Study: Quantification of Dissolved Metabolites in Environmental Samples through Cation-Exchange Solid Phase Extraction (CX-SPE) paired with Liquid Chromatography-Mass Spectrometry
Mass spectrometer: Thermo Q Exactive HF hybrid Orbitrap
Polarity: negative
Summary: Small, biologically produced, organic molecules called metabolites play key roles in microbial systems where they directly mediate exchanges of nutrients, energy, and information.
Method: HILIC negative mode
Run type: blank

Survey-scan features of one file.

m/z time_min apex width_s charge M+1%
94.004 5.69 5.4e4 22 - -
76.003 5.69 4.5e4 17 - -
108.045 5.69 4.2e4 28 - -
112.051 5.69 4.1e4 16 - -
170.046 5.69 3.7e4 20 - -
119.048 5.69 3.7e4 29 - -
107.060 5.69 3.5e4 9 - -
238.128 5.70 7.7e4 169 - -
207.050 5.72 4.5e4 5 - -
172.142 5.72 3.4e4 14 - -
238.109 5.73 2.2e5 314 - -
228.205 5.73 4.4e4 71 - -
269.249 5.73 4.4e4 24 - -
61.027 5.75 7.7e4 14 - -
99.044 5.76 3.6e4 34 - -
241.085 5.80 4.9e4 21 - -
168.030 5.80 4.4e4 155 - -
135.067 5.81 2.1e5 10 - -
337.331 5.81 8.5e4 65 - -
215.093 5.81 4.9e4 36 - -
223.074 5.81 4.4e4 17 - -
218.105 5.81 4.3e4 5 - -
242.105 5.81 4.2e4 8 - -
103.039 5.81 3.8e4 10 - -
205.073 5.81 3.8e4 17 - -
160.051 5.83 1.2e5 9 - -
167.053 5.83 1.2e5 54 - -
179.057 5.83 9.2e4 5 - -
93.020 5.83 6.5e4 18 - -
100.003 5.83 5.8e4 5 - -
211.074 5.83 5.4e4 9 - -
179.093 5.83 4.8e4 9 - -
215.105 5.83 4.7e4 22 - -
215.068 5.83 3.9e4 24 - -
126.904 5.83 3.8e4 15 - -
210.059 5.84 2.4e5 27 - -
78.918 5.84 3.9e4 24 - -
88.039 5.84 3.6e4 10 - -
144.975 5.84 3.5e4 53 - -
157.011 5.86 6.2e4 30 - -
134.046 5.86 4.1e4 8 - -
147.019 5.87 4.7e4 110 - -
92.927 5.87 3.9e4 10 - -
135.019 5.89 4.0e4 9 - -
160.070 5.89 3.7e4 23 - -
167.053 5.91 9.8e4 5 - -
140.985 5.91 7.0e4 16 - -
198.954 5.91 4.4e4 71 - -
292.192 5.91 3.7e4 27 - -
211.912 5.92 6.8e4 25 - -
212.236 5.92 5.1e4 44 - -
61.002 5.95 2.3e5 5 - -
228.070 5.95 5.7e4 13 - -
237.090 5.97 6.9e4 14 - -
121.059 5.97 4.9e4 19 - -
185.154 5.97 4.8e4 150 - -
229.084 5.97 3.8e4 22 - -
189.089 5.97 3.7e4 20 - -
119.034 5.98 9.1e4 57 - -
176.057 5.98 5.0e4 24 - -
94.040 6.00 7.8e4 6 - -
212.132 6.00 7.4e4 37 - -
241.085 6.00 4.8e4 11 - -
111.008 6.00 3.4e4 15 - -
94.996 6.02 3.7e4 192 - -
167.053 6.03 1.0e5 6 - -
112.051 6.03 3.6e4 18 - -
78.966 6.05 1.9e5 114 - -
100.960 6.05 4.8e4 35 - -
115.003 6.05 4.6e4 57 - -
61.017 6.06 1.3e5 23 - -
61.027 6.06 7.4e4 29 - -
152.002 6.06 5.0e4 20 - -
91.039 6.06 4.0e4 19 - -
159.030 6.08 4.9e4 24 - -
134.894 6.08 4.0e4 35 - -
90.009 6.09 2.3e5 6 - -
192.932 6.09 8.4e4 15 - -
386.183 6.11 4.3e4 41 - -
112.014 6.11 4.1e4 21 - -
250.145 6.11 3.8e4 5 - -
117.055 6.12 5.9e4 20 - -
167.053 6.14 1.1e5 11 - -
228.070 6.14 5.0e4 40 - -
328.156 6.14 4.8e4 42 - -
198.954 6.14 4.3e4 24 - -
94.962 6.14 3.6e4 45 - -
190.935 6.16 9.5e4 15 - -
226.181 6.16 3.7e4 11 - -
300.980 6.16 3.7e4 16 - -
94.004 6.17 3.9e4 20 - -
66.017 6.19 4.0e4 8 - -
66.009 6.20 2.5e5 9 - -
104.024 6.20 9.5e4 9 - -
193.073 6.20 5.2e4 11 - -
199.062 6.20 4.5e4 15 - -
125.899 6.20 3.4e4 18 - -
122.035 6.22 2.9e5 6 - -
95.024 6.22 2.9e5 9 - -
162.067 6.22 2.3e5 9 - -
189.078 6.22 2.0e5 9 - -
123.067 6.22 1.8e5 12 - -
116.024 6.22 1.7e5 8 - -
121.040 6.22 1.5e5 9 - -
161.046 6.22 1.4e5 5 - -
190.073 6.22 1.3e5 10 - -
133.040 6.22 1.2e5 4 - -
156.056 6.22 9.8e4 9 - -
228.089 6.22 8.2e4 16 - -
107.037 6.22 8.0e4 15 - -
174.067 6.22 8.0e4 17 - -
151.062 6.22 7.9e4 13 - -
115.029 6.22 7.3e4 8 - -
176.082 6.22 6.3e4 42 - -
187.073 6.22 5.7e4 24 - -
146.046 6.22 5.4e4 36 - -
147.030 6.22 5.4e4 14 - -
211.074 6.22 5.0e4 20 - -
134.054 6.22 4.5e4 8 - -
257.116 6.22 4.3e4 6 - -
172.070 6.22 4.2e4 8 - -
252.101 6.22 4.2e4 33 - -
154.061 6.22 3.9e4 23 - -
131.061 6.22 3.6e4 8 - -
126.030 6.22 3.6e4 7 - -
149.054 6.22 3.6e4 6 - -
241.218 6.23 5.3e4 97 - -
229.084 6.23 4.4e4 9 - -
183.004 6.23 3.8e4 28 - -
265.157 6.23 3.6e4 26 - -
180.077 6.23 3.6e4 9 - -
139.062 6.23 3.6e4 12 - -
225.077 6.23 3.6e4 15 - -
108.044 6.23 3.5e4 13 - -
164.082 6.27 9.3e4 9 - -
134.059 6.27 5.7e4 8 - -
176.094 6.27 4.2e4 7 - -
242.105 6.27 4.0e4 12 - -
285.271 6.27 3.6e4 9 - -
151.051 6.28 4.2e4 17 - -
61.001 6.30 2.1e5 5 - -
167.053 6.30 9.2e4 6 - -
211.912 6.30 5.7e4 15 - -
121.059 6.30 4.1e4 19 - -
250.145 6.30 3.4e4 22 - -
297.154 6.31 9.9e4 31 - -
269.103 6.31 3.5e4 43 - -
139.975 6.35 4.7e4 9 - -
205.051 6.35 3.8e4 5 - -
260.130 6.35 3.6e4 40 - -
61.017 6.38 2.9e5 11 - -
212.236 6.38 5.0e4 12 - -
328.156 6.38 4.7e4 6 - -
273.076 6.38 4.1e4 21 - -
166.014 6.38 3.6e4 21 - -
90.009 6.41 2.0e5 6 - -
212.016 6.41 7.0e4 24 - -
188.057 6.41 6.6e4 7 - -
218.105 6.41 4.0e4 8 - -
158.035 6.41 3.8e4 8 - -
61.017 6.42 1.4e5 9 - -
144.975 6.42 4.9e4 9 - -
100.960 6.42 4.8e4 86 - -
94.997 6.44 3.7e4 29 - -
108.995 6.45 4.6e4 16 - -
146.054 6.45 4.4e4 17 - -
111.008 6.47 4.3e4 23 - -
227.058 6.49 6.9e4 43 - -
122.035 6.50 2.1e5 5 - -
108.045 6.50 4.3e4 12 - -
159.030 6.50 4.1e4 12 - -
119.946 6.55 3.6e4 18 - -
176.057 6.56 4.9e4 8 - -
146.046 6.56 4.2e4 9 - -
328.156 6.58 4.5e4 26 - -
205.073 6.58 4.1e4 15 - -
180.077 6.58 3.4e4 7 - -
159.067 6.60 2.7e5 10 - -
90.009 6.60 2.5e5 6 - -
135.067 6.60 1.6e5 11 - -
116.024 6.60 1.3e5 12 - -
89.013 6.60 1.2e5 9 - -
133.040 6.60 1.1e5 8 - -
156.056 6.60 8.8e4 5 - -
210.078 6.60 8.3e4 9 - -
155.035 6.60 7.4e4 15 - -
212.019 6.60 6.3e4 16 - -
227.105 6.60 5.6e4 8 - -
182.047 6.60 4.7e4 13 - -
201.089 6.60 4.6e4 15 - -
241.085 6.60 4.5e4 8 - -
310.130 6.60 3.6e4 23 - -
61.001 6.61 2.2e5 13 - -
178.062 6.61 6.3e4 8 - -
84.044 6.61 6.0e4 23 - -
93.045 6.61 5.0e4 22 - -
147.030 6.61 4.8e4 16 - -
149.083 6.61 4.2e4 24 - -
76.003 6.61 3.4e4 8 - -
101.060 6.63 1.4e5 20 - -
